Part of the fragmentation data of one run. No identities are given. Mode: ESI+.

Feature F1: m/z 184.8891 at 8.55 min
#Mass  Int.
179.981  100
161.973  53
125.031  51
116.949  43
132.971  43
99.968  41
114.955  40
98.961  38
139.986  38
166.939  38
150.976  38
143.966  31
184.887  26
168.922  23
125.046  19

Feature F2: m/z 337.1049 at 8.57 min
#Mass  Int.
337.102  100
269.866  76
184.891  48
202.109  42
211.121  37
263.162  37
198.884  32
294.925  29
83.084  28
151.115  28
244.836  28
328.870  5
332.147  5

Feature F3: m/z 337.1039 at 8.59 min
#Mass  Int.
337.103  100
191.150  35
193.963  35
326.886  31
334.823  30
168.032  28
208.897  28
151.098  27
319.282  27
313.899  24
244.842  23
266.205  23
318.888  19
296.173  18
298.225  14

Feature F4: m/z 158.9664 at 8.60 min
#Mass  Int.
90.980  100
140.997  43
139.979  34
117.956  29

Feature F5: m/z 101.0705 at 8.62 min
#Mass  Int.
101.071  100
98.008  77

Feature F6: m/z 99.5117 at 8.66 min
#Mass  Int.
99.075  100
99.509  85

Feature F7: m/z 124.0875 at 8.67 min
#Mass  Int.
124.088  100
82.067  16
91.123  15
121.991  13

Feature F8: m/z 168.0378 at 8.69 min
#Mass  Int.
109.075  100
168.039  83
151.010  32
152.106  32

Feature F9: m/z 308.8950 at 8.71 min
#Mass  Int.
80.947  100
256.866  49
258.871  44
237.878  43
308.893  40
307.305  37
238.903  36
255.911  35
288.113  34
218.869  33
185.893  31
256.216  20
290.995  15

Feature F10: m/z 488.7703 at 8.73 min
#Mass  Int.
361.185  100
354.818  97
473.304  95
473.332  94
308.167  70
473.367  59
474.293  56
249.072  56
463.732  54
299.883  51
486.335  49
190.902  47
420.793  47
422.724  46
265.077  45
426.784  44
285.064  42
135.118  41
233.028  41
296.792  41
246.931  40
318.793  40

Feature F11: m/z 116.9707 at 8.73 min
#Mass  Int.
116.146  100
117.066  76

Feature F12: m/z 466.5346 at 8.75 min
#Mass  Int.
466.539  100
143.975  28
422.348  27
137.134  26
245.907  23
268.826  23
262.901  22
270.324  21
195.070  21
300.172  20
226.953  20
362.831  20
443.784  20
123.078  19
256.182  19
426.304  18
404.743  18
97.099  17
133.088  17
186.886  17
82.988  17
400.722  17

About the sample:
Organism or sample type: Homo sapiens
Mass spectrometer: maXis
Study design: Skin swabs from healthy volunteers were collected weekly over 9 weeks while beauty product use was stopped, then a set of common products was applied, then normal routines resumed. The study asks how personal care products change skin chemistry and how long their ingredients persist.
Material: skin swab, Armpit
Clinical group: healthy
Treatment: personal products before study
Time: week 0.5
Method: C18 positive ESI, maXis Q-TOF
Dataset: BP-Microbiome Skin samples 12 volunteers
